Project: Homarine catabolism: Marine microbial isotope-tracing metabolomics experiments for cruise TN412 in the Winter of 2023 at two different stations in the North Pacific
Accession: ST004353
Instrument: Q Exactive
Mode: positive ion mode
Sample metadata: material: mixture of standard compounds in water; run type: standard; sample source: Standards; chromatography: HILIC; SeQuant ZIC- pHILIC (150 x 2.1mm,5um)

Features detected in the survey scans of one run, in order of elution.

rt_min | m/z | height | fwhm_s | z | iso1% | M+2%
19.80 | 152.047 | 4.9e4 | 125 | - | - | -
19.82 | 142.006 | 3.9e4 | 19 | - | - | -
19.85 | 77.039 | 3.9e4 | 29 | - | - | -
19.86 | 100.076 | 1.7e5 | 30 | - | - | -
19.94 | 92.037 | 2.0e5 | 37 | - | - | -
20.10 | 95.050 | 2.2e5 | 52 | - | - | -
20.10 | 75.056 | 1.8e5 | 40 | - | - | -
20.16 | 134.064 | 4.3e4 | 8 | - | - | -
20.24 | 102.092 | 2.1e5 | 9 | - | - | -
20.27 | 226.180 | 2.9e4 | 34 | - | - | -
20.27 | 176.093 | 2.6e4 | 70 | - | - | -
20.30 | 125.038 | 6.6e4 | 283 | - | - | -
20.30 | 338.895 | 3.7e4 | 84 | - | - | -
20.32 | 128.954 | 1.2e5 | 185 | - | - | -
20.35 | 92.037 | 1.8e5 | 60 | 1 | 8 | -
20.39 | 142.006 | 4.3e4 | 37 | - | - | -
20.55 | 123.067 | 4.5e4 | 235 | - | - | -
20.55 | 77.039 | 4.5e4 | 30 | - | - | -
20.56 | 96.024 | 5.6e4 | 121 | - | - | -
20.58 | 214.984 | 2.7e4 | 51 | - | - | -
20.60 | 142.006 | 3.8e4 | 9 | - | - | -
20.64 | 75.056 | 1.8e5 | 38 | - | - | -
20.69 | 112.051 | 4.0e4 | 24 | - | - | -
20.69 | 165.991 | 2.7e4 | 52 | - | - | -
20.75 | 142.006 | 4.7e4 | 53 | - | - | -
20.89 | 142.006 | 3.8e4 | 6 | - | - | -
21.03 | 180.044 | 4.6e4 | 161 | - | - | -
21.08 | 75.056 | 1.7e5 | 9 | - | - | -
21.10 | 137.082 | 3.5e4 | 152 | - | - | -
21.11 | 180.982 | 5.1e4 | 69 | - | - | -
21.13 | 77.039 | 4.1e4 | 37 | - | - | -
21.19 | 75.056 | 1.7e5 | 5 | - | - | -
21.19 | 90.092 | 1.6e5 | 25 | - | - | -
21.22 | 141.983 | 5.5e4 | 132 | - | - | -
21.25 | 222.946 | 2.6e4 | 15 | - | - | -
21.30 | 75.056 | 1.7e5 | 6 | - | - | -
21.36 | 92.037 | 1.5e5 | 22 | - | - | -
21.38 | 166.065 | 2.9e4 | 115 | - | - | -
21.41 | 72.081 | 1.7e5 | 55 | - | - | -
21.43 | 112.062 | 1.2e5 | 14 | - | - | -
